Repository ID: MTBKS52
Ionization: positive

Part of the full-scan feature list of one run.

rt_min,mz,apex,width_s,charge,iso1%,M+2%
14.74,482.456,2.6e1,4,-,-,-
14.74,494.465,2.0e1,4,-,-,-
14.74,554.564,1.8e1,9,-,-,-
14.75,314.279,6.5e1,10,-,-,-
14.75,965.519,2.7e1,5,-,-,-
14.75,1021.460,1.9e1,6,-,-,-
14.75,520.495,1.8e1,5,-,-,-
14.75,576.541,1.7e1,9,-,-,-
14.76,543.198,4.8e1,7,-,-,-
14.76,480.456,2.2e1,6,-,-,-
14.76,538.199,2.0e1,4,-,-,-
14.76,636.648,1.7e1,4,-,-,-
14.76,269.100,1.6e1,3,-,-,-
14.76,241.886,2.3e1,9,-,-,-
14.76,604.567,2.3e1,5,1,62,-
14.76,594.586,1.7e1,6,-,-,-
14.76,989.519,1.4e1,3,-,-,-
14.77,312.255,2.7e1,5,-,-,-
14.77,508.277,2.2e1,3,-,-,-
14.77,562.536,2.0e1,8,-,-,-
14.77,968.548,1.9e1,6,-,-,-
14.77,682.144,1.7e1,6,-,-,-
14.77,138.974,1.6e1,6,-,-,-
14.77,1025.491,1.6e1,3,-,-,-
14.77,512.738,1.3e1,3,-,-,-
14.79,245.880,2.8e1,8,-,-,-
14.79,496.483,2.5e1,3,-,-,-
14.79,590.553,1.6e1,5,-,-,-
14.79,513.235,1.5e1,6,-,-,-
14.79,536.178,1.5e1,6,-,-,-
14.79,271.602,1.4e1,3,-,-,-
14.79,715.212,1.4e1,3,-,-,-
14.80,271.096,6.0e1,26,-,-,-
14.81,540.192,5.4e1,13,-,-,-
14.81,552.544,2.9e1,7,-,-,-
14.81,290.605,2.8e1,3,-,-,-
14.81,1023.480,2.4e1,7,-,-,-
14.81,270.594,2.3e1,5,-,-,-
14.82,967.549,3.2e1,15,-,-,-
14.82,578.198,2.9e1,9,-,-,-
14.82,580.210,2.2e1,5,1,54,-
14.82,542.200,3.5e1,5,-,-,-
14.82,524.511,2.7e1,5,-,-,-
14.82,433.241,2.1e1,4,-,-,-
14.82,620.602,1.9e1,5,-,-,-
14.83,186.981,3.3e1,4,-,-,-
14.83,536.516,2.8e1,6,1,43,-
14.84,685.128,2.6e1,7,-,-,-
14.84,144.985,2.0e1,9,-,-,-
14.84,433.233,2.0e1,7,-,-,-
14.84,101.009,1.4e1,7,-,-,-
14.85,526.529,2.5e1,5,-,-,-
14.85,532.479,2.1e1,8,-,-,-
14.85,546.490,2.1e1,5,-,-,-
14.85,452.399,1.7e1,4,-,-,-
14.85,516.448,1.6e1,4,-,-,-
14.86,302.980,6.1e1,7,-,-,-
14.86,182.962,5.0e1,5,-,-,-
14.86,534.501,2.8e1,5,-,-,-
14.86,687.129,2.6e1,3,-,-,-
14.86,1023.459,2.3e1,6,-,-,-
14.86,578.578,2.2e1,6,-,-,-
14.86,113.968,1.5e1,3,-,-,-
14.87,312.263,2.5e1,4,-,-,-
14.87,494.803,1.6e1,4,-,-,-
14.87,643.110,1.5e1,5,-,-,-
14.87,610.616,1.9e1,5,-,-,-
14.87,536.190,1.9e1,9,-,-,-
14.87,969.578,1.5e1,6,-,-,-
14.87,664.656,1.3e1,4,-,-,-
14.87,544.204,1.3e1,5,-,-,-
14.88,520.492,2.3e1,4,-,-,-
14.88,272.096,1.4e1,4,-,-,-
14.89,594.597,3.4e1,9,-,-,-
14.89,580.588,2.7e1,6,-,-,-
14.89,582.596,2.6e1,4,-,-,-
14.89,582.241,1.7e1,4,-,-,-
14.90,588.547,2.1e1,7,-,-,-
14.90,989.541,1.5e1,4,-,-,-
14.91,467.279,6.6e1,5,-,-,-
14.91,241.889,3.4e1,9,-,-,-
14.91,290.611,2.8e1,5,-,-,-
14.91,608.613,2.5e1,4,-,-,-
14.91,521.241,2.0e1,3,-,-,-
14.92,482.465,2.3e1,6,-,-,-
14.92,314.275,5.2e1,7,-,-,-
14.92,1021.432,2.0e1,4,-,-,-
14.92,630.602,1.6e1,6,-,-,-
14.93,576.544,2.7e1,6,-,-,-
14.93,241.882,2.6e1,7,-,-,-
14.94,140.996,6.2e1,9,-,-,-
14.94,480.438,2.1e1,4,-,-,-
14.94,269.094,1.9e1,4,-,-,-
14.95,290.609,3.0e1,7,-,-,-
14.95,636.630,2.6e1,8,-,-,-
14.95,291.607,2.4e1,4,-,-,-
14.95,506.459,2.2e1,3,-,-,-
14.95,604.587,2.0e1,4,-,-,-
14.95,568.584,1.9e1,6,-,-,-
14.95,285.917,1.5e1,6,-,-,-
14.96,498.494,2.2e1,3,-,-,-
14.96,968.547,2.1e1,5,-,-,-
14.96,532.467,1.8e1,5,-,-,-
14.97,542.193,4.1e1,9,-,-,-
14.98,449.264,4.7e1,17,-,-,-
14.98,552.551,3.2e1,6,-,-,-
14.98,522.504,2.8e1,8,-,-,-
14.98,634.620,2.6e1,7,-,-,-
14.98,544.475,1.9e1,8,-,-,-
14.98,313.906,1.9e1,9,-,-,-
14.98,639.123,5.3e1,16,-,-,-
14.98,580.206,3.0e1,11,-,-,-
14.98,549.510,1.9e1,6,-,-,-
14.98,567.553,1.8e1,6,-,-,-
14.98,167.990,1.6e1,6,-,-,-
14.98,497.481,1.3e1,4,-,-,-
14.99,223.989,6.5e1,12,-,-,-
14.99,967.562,2.5e1,4,-,-,-
14.99,682.142,2.3e1,4,-,-,-
14.99,483.462,1.6e1,5,-,-,-
15.00,336.325,6.7e1,8,-,-,-
15.00,110.018,3.5e1,10,-,-,-
15.00,263.237,3.2e1,6,-,-,-
15.00,562.524,2.8e1,4,-,-,-
15.00,546.509,2.7e1,9,-,-,-
15.00,512.507,2.4e1,4,-,-,-
15.00,558.509,2.1e1,3,-,-,-
15.00,568.584,1.9e1,6,-,-,-
15.00,662.656,1.9e1,4,-,-,-
15.00,512.229,1.8e1,5,-,-,-
15.00,607.578,1.7e1,5,-,-,-
15.00,628.566,1.6e1,6,-,-,-
15.00,643.103,1.4e1,3,-,-,-
15.00,688.124,1.4e1,6,-,-,-
15.01,467.274,6.4e1,8,-,-,-
15.01,548.515,3.4e1,5,-,-,-
15.01,565.558,1.8e1,6,-,-,-
15.01,509.482,1.8e1,4,-,-,-
15.02,271.095,4.9e1,9,-,-,-
15.02,537.191,4.0e1,15,-,-,-
15.02,506.465,2.7e1,4,-,-,-
15.02,312.265,2.4e1,2,-,-,-
15.03,270.594,2.2e1,4,-,-,-
15.03,686.130,1.9e1,8,-,-,-
15.03,623.629,2.0e1,4,-,-,-
15.04,576.542,2.7e1,3,-,-,-
15.04,618.589,2.4e1,3,-,-,-
15.04,636.642,2.1e1,7,-,-,-
15.04,313.911,1.9e1,5,-,-,-
15.04,615.581,1.6e1,5,-,-,-
15.04,701.117,1.5e1,3,-,-,-
15.05,540.192,5.4e1,19,-,-,-
15.05,241.887,3.6e1,4,-,-,-
15.05,538.188,2.5e1,5,-,-,-
15.05,492.443,2.2e1,6,-,-,-
15.05,244.884,2.0e1,3,-,-,-
15.05,102.506,1.5e1,6,-,-,-
15.06,467.266,6.2e1,4,-,-,-
15.06,574.531,3.1e1,6,-,-,-
15.06,560.520,2.9e1,12,-,-,-
15.06,494.468,2.9e1,5,-,-,-
15.06,610.628,2.8e1,4,-,-,-
15.06,100.959,2.1e1,11,-,-,-
15.06,286.909,1.9e1,10,-,-,-
15.06,256.920,1.8e1,4,-,-,-
15.07,518.471,2.0e1,5,-,-,-
15.07,684.149,1.5e1,6,-,-,-
15.07,663.647,1.4e1,5,-,-,-
15.08,510.495,4.1e1,6,-,-,-
15.08,534.496,3.8e1,11,-,-,-
15.08,564.552,3.6e1,10,-,-,-
15.08,508.270,3.5e1,10,-,-,-
15.08,113.964,2.8e1,11,-,-,-
15.08,546.496,2.8e1,5,-,-,-
15.08,989.524,2.6e1,15,-,-,-
15.08,536.188,2.5e1,5,-,-,-
15.08,614.545,2.2e1,5,-,-,-
15.08,563.537,1.8e1,6,-,-,-
15.08,579.543,1.8e1,4,-,-,-
15.08,537.519,1.7e1,4,-,-,-
15.08,1021.466,1.6e1,5,-,-,-
15.09,284.910,5.1e1,14,-,-,-
15.09,144.982,4.9e1,10,-,-,-
15.09,550.528,4.2e1,11,-,-,-
15.09,494.803,3.0e1,5,-,-,-
15.09,433.239,2.8e1,4,-,-,-
15.09,596.614,2.5e1,3,-,-,-
15.10,543.205,4.5e1,15,-,-,-
15.10,241.889,4.1e1,3,-,-,-
15.10,639.114,4.0e1,4,-,-,-
15.10,146.979,2.9e1,11,-,-,-
15.10,309.296,2.5e1,4,-,-,-
15.10,582.601,2.2e1,4,-,-,-
15.10,569.604,1.4e1,5,-,-,-
15.11,522.506,3.8e1,5,-,-,-
15.11,512.513,3.3e1,6,-,-,-
15.11,496.480,2.9e1,5,-,-,-
15.11,648.641,2.7e1,14,-,-,-
15.11,125.973,1.7e1,8,-,-,-
15.11,687.141,1.7e1,5,-,-,-
15.11,514.534,1.4e1,3,-,-,-
15.12,543.192,4.3e1,5,-,-,-
15.12,562.522,3.3e1,3,-,-,-
15.12,685.117,2.3e1,10,-,-,-
15.13,485.288,5.4e1,4,-,-,-
15.13,271.099,3.1e1,2,-,-,-
15.13,506.463,3.0e1,6,-,-,-
15.13,608.623,3.0e1,5,-,-,-
15.13,532.483,2.6e1,5,-,-,-
15.13,588.552,2.4e1,6,-,-,-
15.13,270.597,2.1e1,4,-,-,-
15.14,578.189,4.4e1,14,-,-,-
15.14,100.963,3.0e1,4,-,-,-
15.14,624.632,2.2e1,3,-,-,-
15.14,245.882,5.2e1,11,-,-,-
15.14,520.483,3.8e1,14,-,-,-
15.14,114.017,3.1e1,13,-,-,-
15.14,504.449,2.0e1,2,-,-,-
15.15,314.276,5.2e1,10,-,-,-
15.15,510.491,4.2e1,4,-,-,-
15.15,483.272,3.5e1,11,-,-,-
15.15,590.568,3.4e1,6,-,-,-
15.16,508.485,3.9e1,11,-,-,-
15.16,967.559,3.2e1,6,-,-,-
15.16,580.210,2.8e1,9,-,-,-
15.16,156.989,2.6e1,9,-,-,-
15.16,616.573,2.5e1,8,-,-,-
15.16,480.449,2.2e1,8,-,-,-
15.16,486.501,1.4e1,5,-,-,-
15.17,639.131,5.6e1,6,-,-,-
15.17,580.570,3.9e1,4,-,-,-
15.17,554.565,3.3e1,7,-,-,-
15.17,492.453,2.5e1,7,-,-,-
15.17,967.535,2.3e1,5,-,-,-
15.17,523.498,1.9e1,6,-,-,-
15.17,678.682,1.8e1,7,-,-,-
15.17,102.129,1.4e1,8,-,-,-
15.17,527.525,1.4e1,5,-,-,-
15.18,270.093,5.7e1,8,-,-,-
15.18,142.990,4.8e1,34,-,-,-
15.18,138.979,4.0e1,22,-,-,-
15.18,449.256,3.6e1,5,-,-,-
15.18,526.539,3.1e1,6,-,-,-
15.18,470.482,2.3e1,4,-,-,-
15.18,551.529,2.2e1,3,-,-,-
15.18,291.621,1.8e1,5,-,-,-
15.19,302.973,4.2e1,4,-,-,-
15.19,641.120,3.9e1,15,1,49,-
15.19,535.492,2.2e1,5,-,-,-
15.19,468.450,2.1e1,4,-,-,-
15.19,258.902,1.9e1,4,-,-,-
15.20,453.789,5.0e1,9,-,-,-
15.20,508.272,4.5e1,7,-,-,-
15.20,622.622,3.6e1,9,-,-,-
15.20,682.134,2.4e1,12,-,-,-
15.20,567.562,2.2e1,8,-,-,-
15.20,103.956,2.0e1,9,-,-,-
15.20,381.199,1.9e1,4,-,-,-
15.20,664.656,1.7e1,4,-,-,-
15.20,483.472,1.6e1,5,-,-,-
15.20,576.546,4.3e1,14,-,-,-
15.20,621.619,2.0e1,3,-,-,-
15.20,113.519,1.8e1,7,-,-,-
15.20,507.475,1.7e1,6,-,-,-
15.20,661.626,1.4e1,3,-,-,-
15.21,467.275,6.7e1,11,-,-,-
15.21,618.594,2.5e1,6,-,-,-
15.21,563.525,2.4e1,7,-,-,-
15.21,676.673,2.4e1,8,-,-,-
15.21,256.913,2.2e1,3,-,-,-
15.21,591.558,1.8e1,3,-,-,-
15.21,581.208,1.7e1,6,-,-,-
15.22,506.259,4.4e1,9,-,-,-
15.22,552.551,4.1e1,4,-,-,-
15.22,604.580,3.8e1,6,-,-,-
15.22,117.960,3.6e1,16,-,-,-
15.22,546.498,3.4e1,9,-,-,-
15.22,588.543,3.2e1,4,-,-,-
15.22,633.604,2.2e1,5,-,-,-
15.22,565.555,2.1e1,3,-,-,-
15.22,137.967,2.0e1,16,-,-,-
15.22,687.128,1.9e1,7,-,-,-
15.22,631.600,1.6e1,3,-,-,-
15.22,570.606,1.6e1,5,-,-,-
15.23,536.518,5.1e1,16,-,-,-
15.23,165.992,5.0e1,27,-,-,-
15.23,271.095,3.1e1,10,-,-,-
15.23,610.624,2.2e1,5,-,-,-
15.23,270.597,1.8e1,2,-,-,-
15.24,145.956,5.9e1,52,-,-,-
15.24,562.534,4.7e1,8,-,-,-
15.24,549.517,2.8e1,11,-,-,-
15.24,560.525,2.6e1,4,-,-,-
15.24,482.474,2.6e1,5,-,-,-
15.24,244.888,2.4e1,7,-,-,-
15.24,575.537,2.0e1,7,-,-,-
15.24,561.508,1.9e1,5,-,-,-
15.25,636.641,3.9e1,14,-,-,-
15.25,526.519,3.8e1,5,-,-,-
15.25,100.961,2.7e1,6,-,-,-
15.25,519.465,1.5e1,3,-,-,-
15.25,522.499,5.4e1,11,-,-,-
15.25,101.010,4.4e1,30,-,-,-
15.25,494.475,3.0e1,6,-,-,-
15.25,646.624,2.9e1,4,-,-,-
15.25,614.556,2.5e1,4,-,-,-
15.26,605.577,2.1e1,2,-,-,-
15.26,290.612,2.0e1,5,-,-,-
15.26,677.666,1.5e1,5,-,-,-
15.27,114.014,2.8e1,23,-,-,-
15.27,630.592,2.7e1,7,-,-,-
15.27,590.244,2.4e1,4,-,-,-
15.27,539.538,2.3e1,7,-,-,-
15.27,480.456,2.0e1,3,-,-,-
15.27,623.616,1.6e1,9,-,-,-
15.28,485.291,4.7e1,14,-,-,-
15.28,245.882,4.4e1,6,-,-,-
15.28,554.554,4.1e1,3,-,-,-
15.28,589.231,3.9e1,6,-,-,-
15.28,572.518,2.9e1,4,-,-,-
15.28,660.641,2.8e1,9,-,-,-
15.28,468.444,2.3e1,5,-,-,-
15.28,578.204,2.3e1,2,-,-,-
15.28,553.545,1.8e1,3,-,-,-
15.29,496.488,3.4e1,6,-,-,-
15.29,537.182,3.4e1,8,-,-,-
15.29,532.482,2.7e1,6,-,-,-
15.29,642.597,2.1e1,7,-,-,-
15.29,656.593,2.0e1,5,-,-,-
15.29,518.472,1.7e1,5,-,-,-
15.29,401.300,1.4e1,4,-,-,-
15.30,594.592,4.5e1,7,-,-,-
15.30,393.203,3.3e1,5,-,-,-
15.30,639.125,3.1e1,5,-,-,-
15.30,286.908,2.7e1,5,-,-,-
15.30,638.657,1.9e1,4,-,-,-
15.30,617.580,1.7e1,7,-,-,-
15.30,674.662,1.6e1,5,-,-,-
15.31,101.508,5.1e1,49,-,-,-
15.31,583.206,4.0e1,4,-,-,-
15.31,648.639,3.3e1,9,1,59,-
15.31,580.210,2.9e1,4,-,-,-
15.31,140.959,2.8e1,4,-,-,-
15.31,676.659,2.1e1,6,-,-,-
15.31,495.458,1.9e1,9,-,-,-
15.31,561.136,5.4e1,4,-,-,-
15.31,534.509,4.4e1,9,-,-,-
15.31,311.255,4.1e1,8,-,-,-
15.31,560.517,4.1e1,3,-,-,-
15.31,138.982,3.8e1,6,-,-,-
15.31,453.787,3.6e1,5,-,-,-
15.31,584.204,3.0e1,4,-,-,-
15.31,124.965,1.5e1,9,-,-,-
15.31,395.205,1.4e1,6,-,-,-
15.32,552.537,4.4e1,5,-,-,-
15.32,551.533,2.9e1,5,-,-,-
15.32,533.491,1.7e1,11,-,-,-
15.32,518.482,1.7e1,7,-,-,-
15.33,574.541,3.8e1,7,-,-,-
15.33,525.527,3.1e1,6,-,-,-
15.33,638.635,2.8e1,5,-,-,-
15.33,521.480,1.8e1,4,-,-,-
15.34,314.277,4.6e1,28,-,-,-
15.34,644.607,2.8e1,5,1,50,-
15.34,490.433,1.7e1,5,-,-,-
15.35,606.596,4.6e1,11,-,-,-
15.35,284.915,4.4e1,8,-,-,-
15.35,494.809,2.9e1,19,-,-,-
15.35,600.550,2.6e1,7,-,-,-
15.35,609.622,1.9e1,9,-,-,-
15.36,592.581,5.0e1,3,-,-,-
15.36,582.590,3.5e1,9,-,-,-
15.36,167.988,2.2e1,15,-,-,-
15.36,575.525,1.9e1,5,-,-,-
15.36,522.495,5.4e1,8,-,-,-
15.36,543.197,4.3e1,6,-,-,-
15.36,508.273,4.1e1,6,-,-,-
15.36,270.092,2.8e1,4,-,-,-
15.36,690.684,2.5e1,5,-,-,-
15.36,586.527,2.5e1,5,-,-,-
15.36,664.659,2.1e1,7,-,-,-
15.37,536.513,5.3e1,7,-,-,-
15.37,506.469,3.1e1,13,-,-,-
15.37,146.983,3.1e1,12,-,-,-
15.38,564.545,6.2e1,7,-,-,-
15.38,624.632,3.2e1,4,-,-,-
15.38,525.512,2.4e1,2,-,-,-
15.38,241.892,2.4e1,4,-,-,-
15.38,103.957,2.1e1,11,-,-,-
15.38,113.518,1.9e1,5,-,-,-
15.39,548.517,5.2e1,15,-,-,-
15.39,284.911,4.7e1,11,-,-,-
15.39,512.508,4.4e1,3,-,-,-
15.39,604.582,4.2e1,4,-,-,-
15.39,506.253,3.3e1,5,-,-,-
15.39,302.898,1.4e1,4,-,-,-
15.40,449.270,4.1e1,5,-,-,-
15.40,596.601,3.8e1,4,-,-,-
15.40,638.640,3.1e1,5,-,-,-
15.40,113.964,2.6e1,5,-,-,-
